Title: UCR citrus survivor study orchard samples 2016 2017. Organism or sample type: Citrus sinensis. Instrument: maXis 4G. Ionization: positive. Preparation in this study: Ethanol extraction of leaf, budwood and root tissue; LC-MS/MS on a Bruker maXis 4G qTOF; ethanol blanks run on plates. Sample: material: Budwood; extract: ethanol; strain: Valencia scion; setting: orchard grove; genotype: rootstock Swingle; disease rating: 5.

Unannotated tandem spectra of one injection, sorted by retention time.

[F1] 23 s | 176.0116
[176.014,78.6]
[172.991,21.4]
[172.096,34.5]
[158.001,100.0]
[156.960,21.4]
[151.941,23.8]
[150.013,22.6]
[148.021,38.1]
[133.028,27.4]
[121.065,30.9]
[106.990,27.4]
[86.963,32.2]

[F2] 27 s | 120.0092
[120.009,100.0]
[96.992,28.6]
[78.984,12.8]

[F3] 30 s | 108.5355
[99.950,11.6]
[99.002,8.1]
[97.866,5.3]
[96.996,9.9]
[96.008,100.0]
[94.008,8.8]
[87.073,13.7]
[87.003,95.8]
[77.998,21.5]

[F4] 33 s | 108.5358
[99.009,49.2]
[96.009,100.0]
[87.039,55.8]
[87.003,52.4]

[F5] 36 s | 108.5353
[105.008,100.0]
[99.946,70.0]
[96.988,93.3]
[87.003,96.7]
[86.008,70.0]

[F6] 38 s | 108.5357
[100.014,5.1]
[98.512,100.0]
[96.010,27.3]
[87.003,17.1]

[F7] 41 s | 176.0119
[169.988,44.7]
[166.985,55.3]
[158.972,38.3]
[157.995,63.8]
[156.966,68.1]
[152.953,100.0]
[150.016,63.8]
[134.986,59.6]
[132.002,44.7]
[130.962,34.0]
[125.007,44.7]
[124.081,44.7]

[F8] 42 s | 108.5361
[105.029,71.7]
[96.009,100.0]
[87.001,82.6]
[86.003,43.5]

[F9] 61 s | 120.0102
[120.012,100.0]
[108.014,11.8]
[96.992,29.4]
[92.897,9.6]
[78.983,19.3]

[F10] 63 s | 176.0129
[176.011,100.0]
[169.982,40.7]
[169.948,37.2]
[158.000,29.1]
[156.961,55.8]
[150.010,53.5]
[129.979,18.6]
[114.969,20.9]
[106.991,24.4]
[97.004,20.9]

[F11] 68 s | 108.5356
[99.013,23.1]
[96.014,67.0]
[87.004,100.0]
[86.006,27.5]
[81.074,25.3]
[78.001,35.2]

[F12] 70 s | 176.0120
[176.011,100.0]
[169.998,27.3]
[166.984,30.3]
[163.964,30.3]
[158.005,75.8]
[157.975,45.5]
[156.960,75.8]
[152.993,28.8]
[151.934,39.4]
[108.088,33.3]
[98.976,21.2]
[92.951,42.4]

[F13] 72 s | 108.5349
[98.512,100.0]
[97.515,7.0]
[96.008,16.2]
[95.285,9.2]
[87.003,17.4]
[77.997,9.8]

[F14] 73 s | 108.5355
[96.065,29.1]
[96.009,87.4]
[95.013,40.5]
[94.933,49.4]
[87.006,100.0]

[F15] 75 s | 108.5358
[104.915,50.0]
[99.012,90.6]
[98.907,100.0]
[96.025,93.8]
[96.009,81.2]
[86.997,84.4]
[77.999,78.1]

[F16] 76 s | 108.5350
[99.064,7.4]
[96.009,73.1]
[87.003,100.0]
[86.006,20.1]
[77.999,18.1]

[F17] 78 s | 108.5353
[98.512,100.0]
[98.485,4.9]
[97.515,3.3]
[96.010,20.8]
[87.003,10.7]
[86.984,4.2]

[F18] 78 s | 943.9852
[943.998,100.0]
[908.242,12.1]
[849.984,8.3]
[831.611,8.3]
[826.976,5.3]
[819.597,14.6]
[809.668,11.2]
[799.199,8.7]
[787.757,8.7]
[775.191,15.1]
[747.091,13.6]
[734.654,9.7]
[731.673,14.1]
[665.359,14.1]
[659.915,10.2]
[614.977,11.7]
[611.352,14.6]

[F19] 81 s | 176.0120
[170.955,46.2]
[167.020,32.3]
[151.971,33.8]
[151.941,29.2]
[150.020,100.0]
[146.959,18.5]
[143.994,32.3]
[137.068,61.5]
[135.969,32.3]
[133.984,78.4]
[132.030,50.7]
[124.996,49.2]
[106.992,27.7]
[77.987,46.2]

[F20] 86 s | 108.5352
[99.015,25.0]
[97.995,15.5]
[96.012,47.3]
[95.029,16.2]
[90.947,13.5]
[87.004,100.0]
[86.005,18.9]

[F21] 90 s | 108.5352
[103.993,47.5]
[96.009,100.0]
[87.004,62.3]
[77.997,41.0]

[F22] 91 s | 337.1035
[337.103,100.0]
[335.079,3.3]
[332.932,4.6]
[323.372,4.6]
[317.936,5.8]
[312.926,14.6]
[308.897,10.6]
[297.904,6.0]
[296.913,3.9]
[294.899,4.4]
[283.885,8.5]
[278.076,6.7]
[277.177,4.8]
[260.874,4.4]
[258.881,3.9]
[220.916,6.2]
[210.099,4.6]
[107.087,4.8]

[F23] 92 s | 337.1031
[337.103,100.0]
[335.297,8.9]
[334.851,6.2]
[314.927,13.0]
[313.924,4.6]
[312.926,11.0]
[308.921,5.5]
[299.890,7.7]
[294.918,4.1]
[293.055,5.5]
[276.909,5.0]
[259.895,5.0]
[239.937,4.6]
[230.932,6.7]
[229.050,6.0]
[151.979,4.1]
[138.011,8.9]
[131.001,3.1]

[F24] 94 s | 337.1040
[337.103,100.0]
[326.396,7.5]
[325.955,12.7]
[316.930,9.1]
[312.915,12.2]
[309.905,3.9]
[306.936,5.5]
[296.904,8.8]
[294.921,6.1]
[290.905,5.8]
[285.902,7.5]
[276.904,5.0]
[276.870,5.2]
[265.122,5.2]
[253.890,7.5]
[232.968,7.2]
[230.935,9.4]
[206.927,5.2]

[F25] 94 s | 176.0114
[156.953,83.3]
[152.948,100.0]
[151.985,90.0]
[149.013,90.0]
[131.087,76.7]
[115.005,86.7]

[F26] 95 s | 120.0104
[120.011,100.0]
[118.032,12.9]
[96.994,20.8]
[78.985,21.2]

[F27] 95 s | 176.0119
[176.010,45.6]
[170.965,45.6]
[158.002,100.0]
[152.947,41.3]
[150.017,47.8]
[144.001,69.6]

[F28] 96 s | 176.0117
[176.014,88.6]
[160.985,37.1]
[159.183,60.0]
[159.040,65.7]
[158.000,80.0]
[156.964,45.7]
[151.983,100.0]
[138.940,51.4]
[130.007,57.1]
[90.945,80.0]

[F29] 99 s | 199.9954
[199.995,100.0]
[194.994,38.6]
[194.051,11.0]
[179.105,8.1]
[176.974,35.7]
[176.012,34.9]
[175.974,34.9]
[174.982,22.4]
[168.965,9.2]
[163.031,11.8]
[159.975,7.7]
[158.965,20.2]
[158.002,8.1]
[156.960,9.2]
[155.969,8.5]
[125.001,17.3]
[117.063,11.8]
[114.974,17.3]

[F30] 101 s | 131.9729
[131.972,58.7]
[122.021,100.0]
[97.062,44.4]
[86.093,23.8]

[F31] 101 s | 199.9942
[199.996,100.0]
[195.245,6.8]
[194.991,16.6]
[184.959,6.2]
[183.986,5.1]
[177.976,6.2]
[176.977,19.2]
[176.937,6.5]
[176.042,7.3]
[176.011,16.1]
[175.969,19.7]
[159.966,11.5]
[158.963,13.2]
[158.005,12.7]
[157.960,10.7]
[150.070,5.6]
[140.956,11.5]
[138.963,9.0]

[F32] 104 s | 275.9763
[275.977,14.9]
[272.940,9.9]
[257.972,13.7]
[253.962,7.6]
[252.963,16.0]
[252.917,15.2]
[250.986,8.7]
[235.953,12.8]
[234.950,100.0]
[232.992,14.0]
[229.084,11.4]
[224.901,9.0]
[218.939,10.2]
[211.992,9.6]
[204.941,7.6]
[188.971,9.3]
[180.946,10.5]
[102.971,7.6]

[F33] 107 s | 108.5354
[98.024,20.0]
[96.010,98.9]
[95.011,28.4]
[87.005,100.0]

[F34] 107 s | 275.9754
[257.967,29.4]
[257.935,9.3]
[252.962,73.0]
[242.916,9.7]
[239.940,14.1]
[236.948,13.7]
[235.947,17.7]
[234.951,100.0]
[234.901,10.9]
[229.996,13.7]
[229.084,9.3]
[223.921,13.3]
[216.941,22.6]
[216.044,9.7]
[212.920,10.9]
[196.915,12.5]
[159.116,9.7]
[84.959,15.7]

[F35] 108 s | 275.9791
[275.979,16.4]
[274.171,8.9]
[259.090,13.0]
[257.067,10.5]
[253.962,8.6]
[253.004,8.0]
[252.962,61.4]
[252.917,8.9]
[251.065,8.6]
[240.057,12.3]
[234.951,100.0]
[229.080,10.5]
[227.958,8.3]
[216.969,27.1]
[209.938,9.9]
[198.957,7.7]
[188.968,7.7]
[118.000,7.4]

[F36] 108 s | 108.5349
[96.025,17.0]
[96.008,100.0]
[83.001,15.5]
[78.000,15.5]

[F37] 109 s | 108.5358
[100.127,17.9]
[96.008,50.4]
[87.002,100.0]
[82.017,23.9]

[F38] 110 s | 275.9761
[274.151,8.4]
[267.709,8.7]
[258.972,26.7]
[257.956,28.5]
[253.006,14.4]
[252.992,14.1]
[252.963,32.7]
[242.922,8.4]
[234.948,100.0]
[230.927,9.6]
[216.963,9.6]
[216.939,16.2]
[198.935,31.5]
[180.918,9.6]
[158.926,7.8]
[99.988,7.8]
[87.907,10.5]
[84.959,17.4]

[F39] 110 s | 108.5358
[104.000,6.0]
[100.213,3.0]
[98.512,100.0]
[96.007,12.3]
[89.502,5.1]
[87.002,22.0]

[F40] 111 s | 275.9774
[274.132,11.3]
[265.940,12.7]
[260.928,10.2]
[258.964,15.5]
[257.965,51.4]
[252.960,21.3]
[251.937,10.2]
[235.968,8.8]
[234.951,100.0]
[230.074,8.8]
[229.993,17.1]
[216.967,14.1]
[211.952,9.4]
[198.962,7.7]
[198.929,11.0]
[191.946,9.1]
[152.954,9.4]
[117.998,10.2]

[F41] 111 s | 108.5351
[105.014,28.5]
[96.013,24.5]
[95.030,17.5]
[87.004,100.0]

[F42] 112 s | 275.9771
[274.137,23.3]
[272.928,9.5]
[262.959,10.6]
[257.971,23.0]
[254.945,13.4]
[252.961,42.7]
[236.956,9.9]
[234.950,100.0]
[230.907,9.2]
[230.003,18.7]
[218.990,8.8]
[216.982,9.9]
[216.940,19.8]
[213.920,10.2]
[203.914,11.3]
[202.082,27.6]
[201.067,9.2]
[170.958,8.8]

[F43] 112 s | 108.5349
[105.014,60.3]
[96.010,77.1]
[94.973,36.1]
[87.003,100.0]
[86.007,73.5]

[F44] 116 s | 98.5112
[98.512,100.0]
[96.015,10.2]
[87.002,17.5]
[82.996,6.7]

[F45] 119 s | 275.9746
[275.976,28.7]
[274.242,7.7]
[274.137,8.2]
[269.916,8.2]
[268.300,9.1]
[257.962,26.4]
[255.131,8.8]
[253.020,19.0]
[252.962,40.3]
[235.949,14.8]
[234.950,100.0]
[229.999,19.0]
[229.088,8.5]
[226.083,10.8]
[216.940,35.2]
[200.943,8.5]
[198.931,8.5]
[194.906,7.4]

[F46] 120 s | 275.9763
[275.973,20.8]
[257.966,30.2]
[256.103,14.9]
[252.960,55.3]
[239.962,11.9]
[234.952,100.0]
[229.992,17.4]
[217.937,8.9]
[217.105,12.8]
[216.931,9.8]
[213.921,15.3]
[205.170,10.2]
[203.940,10.6]
[187.935,11.5]
[185.924,11.9]
[170.967,12.8]
[99.983,9.4]
[80.947,10.2]

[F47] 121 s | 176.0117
[176.010,38.6]
[170.963,75.5]
[164.980,57.9]
[159.966,36.8]
[156.972,100.0]
[153.944,61.4]
[152.954,50.9]
[150.969,35.1]
[146.904,29.8]
[142.970,19.3]
[130.995,40.4]
[125.000,38.6]

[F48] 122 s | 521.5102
[507.992,21.6]
[507.496,100.0]
[499.014,11.2]
[498.503,14.2]
[497.108,13.1]
[496.811,18.7]
[488.811,17.5]
[472.312,11.9]
[467.436,10.1]
[464.840,10.8]
[451.481,13.4]
[414.928,13.8]
[388.336,10.8]
[386.474,14.2]
[380.356,9.7]
[356.889,9.7]
[354.877,10.4]
[186.061,10.8]

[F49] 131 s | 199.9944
[199.996,100.0]
[195.989,4.0]
[194.991,9.7]
[194.047,5.4]
[192.941,5.2]
[181.981,4.7]
[178.969,5.2]
[176.978,37.8]
[176.010,14.4]
[175.981,5.2]
[174.985,5.2]
[169.113,7.3]
[158.966,12.8]
[158.006,9.2]
[156.960,4.5]
[153.961,7.8]
[128.949,6.1]
[106.985,6.1]

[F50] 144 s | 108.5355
[105.010,66.7]
[103.983,56.9]
[99.013,51.0]
[96.010,45.1]
[87.003,100.0]
[77.996,92.1]

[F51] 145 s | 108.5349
[96.010,100.0]
[95.010,61.2]
[86.989,55.1]

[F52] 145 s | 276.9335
[273.010,8.8]
[258.956,7.4]
[257.966,17.7]
[252.960,22.4]
[251.915,7.9]
[248.011,13.0]
[243.972,6.1]
[235.953,11.3]
[234.950,100.0]
[234.926,18.4]
[233.923,5.9]
[229.993,12.3]
[229.924,7.4]
[198.953,7.9]
[180.947,6.9]
[143.084,6.4]
[99.987,5.4]
[76.970,6.1]

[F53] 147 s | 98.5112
[98.510,100.0]
[96.008,19.0]
[87.004,37.2]

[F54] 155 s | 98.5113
[98.511,100.0]
[96.008,7.4]
[89.504,8.9]
[87.002,11.5]

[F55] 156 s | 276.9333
[257.966,13.6]
[253.957,9.5]
[252.961,28.2]
[248.945,11.5]
[236.946,10.3]
[235.952,7.2]
[234.952,100.0]
[229.990,24.1]
[216.942,16.4]
[215.019,7.4]
[213.923,6.7]
[212.935,6.9]
[198.953,9.0]
[198.927,12.0]
[180.943,15.9]
[136.009,8.7]
[134.942,7.4]
[117.998,7.7]

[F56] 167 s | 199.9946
[199.995,100.0]
[197.174,10.3]
[193.983,14.9]
[187.079,8.5]
[180.031,11.7]
[178.969,8.9]
[177.974,8.9]
[177.018,10.3]
[176.979,39.0]
[176.041,10.3]
[176.008,21.6]
[175.975,9.6]
[165.072,8.9]
[158.968,8.9]
[157.951,9.2]
[149.058,10.3]
[125.003,28.4]
[114.970,8.5]

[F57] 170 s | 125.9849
[114.023,11.0]
[106.993,10.0]
[102.972,15.7]
[92.977,11.7]
[84.959,100.0]
[83.927,9.3]

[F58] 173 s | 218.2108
[218.210,100.0]
[215.017,7.0]
[212.070,14.1]
[200.202,11.7]
[197.020,9.4]
[176.979,8.6]
[174.105,9.0]
[170.990,8.6]

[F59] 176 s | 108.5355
[101.086,31.1]
[98.017,34.4]
[96.008,100.0]
[87.020,31.9]
[87.000,14.3]
[81.031,23.5]

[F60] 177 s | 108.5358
[98.511,100.0]
[97.506,7.3]
[96.009,12.4]
[95.011,2.6]
[89.530,9.8]

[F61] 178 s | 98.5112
[96.009,100.0]
[87.002,65.6]
[86.005,30.2]

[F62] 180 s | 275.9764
[275.979,9.8]
[261.948,9.1]
[257.971,58.6]
[254.940,15.1]
[253.959,9.1]
[253.011,12.3]
[252.960,28.8]
[251.936,8.4]
[249.934,16.8]
[234.950,100.0]
[229.978,10.9]
[229.081,15.8]
[226.938,9.1]
[192.936,9.1]
[164.985,8.4]
[163.912,10.9]
[140.911,8.4]
[99.987,14.4]

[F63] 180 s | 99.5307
[97.031,43.2]
[96.012,35.1]
[87.001,59.5]
[79.016,100.0]

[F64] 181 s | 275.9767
[275.979,14.2]
[258.957,8.9]
[252.959,31.4]
[252.929,14.2]
[236.954,14.2]
[234.950,100.0]
[234.913,26.1]
[229.971,9.3]
[228.958,10.6]
[216.955,24.8]
[216.931,15.6]
[213.923,9.9]
[211.951,8.6]
[201.045,9.3]
[200.924,9.3]
[198.927,10.9]
[188.971,13.2]
[158.931,11.3]

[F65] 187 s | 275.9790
[257.970,16.5]
[254.953,19.5]
[252.961,31.2]
[249.947,10.3]
[243.924,8.8]
[242.915,11.4]
[234.948,100.0]
[229.980,13.2]
[217.937,11.8]
[214.906,8.5]
[213.920,9.2]
[212.923,9.2]
[210.954,11.8]
[198.955,14.0]
[191.973,9.6]
[174.928,9.2]
[170.956,8.5]
[84.959,10.3]

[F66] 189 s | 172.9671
[170.956,6.1]
[151.023,7.7]
[150.015,100.0]
[149.939,6.1]
[143.026,9.9]
[142.986,7.7]
[132.008,31.0]
[131.006,8.3]
[125.982,11.5]
[122.019,6.7]
[115.070,9.6]
[113.060,6.7]
[112.956,6.4]
[84.959,9.6]

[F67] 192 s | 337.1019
[337.102,100.0]
[330.917,8.1]
[327.913,6.1]
[326.914,6.1]
[313.938,11.0]
[312.928,30.9]
[310.912,7.4]
[308.903,11.8]
[296.917,5.1]
[278.054,8.3]
[275.052,5.9]
[253.115,8.1]
[210.901,7.1]
[201.014,6.9]
[195.013,5.4]
[194.907,7.1]
[167.021,5.4]
[145.017,5.4]

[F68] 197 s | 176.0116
[176.011,67.3]
[172.964,38.5]
[160.987,61.6]
[158.002,100.0]
[156.962,63.5]
[150.010,26.9]
[146.073,50.0]
[106.994,75.0]
[106.978,40.4]

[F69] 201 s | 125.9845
[125.984,7.1]
[115.954,9.0]
[115.943,7.5]
[102.959,9.3]
[102.016,10.4]
[84.959,100.0]
[78.984,7.1]

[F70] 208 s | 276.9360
[260.912,11.4]
[258.947,12.3]
[257.967,31.5]
[253.962,37.5]
[252.961,30.1]
[235.950,27.4]
[234.951,100.0]
[229.995,33.3]
[217.936,11.4]
[216.938,12.8]
[213.922,13.7]
[211.979,13.2]
[198.957,20.1]
[182.988,11.9]
[180.952,11.4]
[174.997,11.9]
[99.985,10.5]
[90.975,10.5]

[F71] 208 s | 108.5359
[105.012,35.6]
[104.038,36.8]
[99.013,14.9]
[98.002,34.5]
[96.007,100.0]
[87.004,67.8]
[86.005,36.8]

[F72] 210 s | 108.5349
[105.013,25.3]
[104.027,19.8]
[96.011,34.1]
[87.004,100.0]

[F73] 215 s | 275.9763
[266.942,14.3]
[257.962,13.9]
[252.963,77.6]
[248.938,9.7]
[235.952,10.1]
[234.951,100.0]
[229.995,26.6]
[229.087,22.8]
[221.928,13.1]
[219.057,12.7]
[216.937,21.9]
[191.092,12.2]
[180.945,11.8]
[169.992,9.7]
[167.003,12.2]
[117.998,10.1]
[99.985,12.7]
[84.959,15.6]

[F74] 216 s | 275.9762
[266.023,9.5]
[257.966,26.6]
[253.957,14.7]
[253.083,8.7]
[252.961,100.0]
[248.003,9.5]
[234.951,92.0]
[229.997,24.6]
[228.948,9.9]
[218.938,11.9]
[217.048,12.3]
[216.967,9.9]
[216.945,8.3]
[201.046,21.0]
[198.960,17.1]
[198.927,19.0]
[182.915,8.7]
[172.936,10.7]
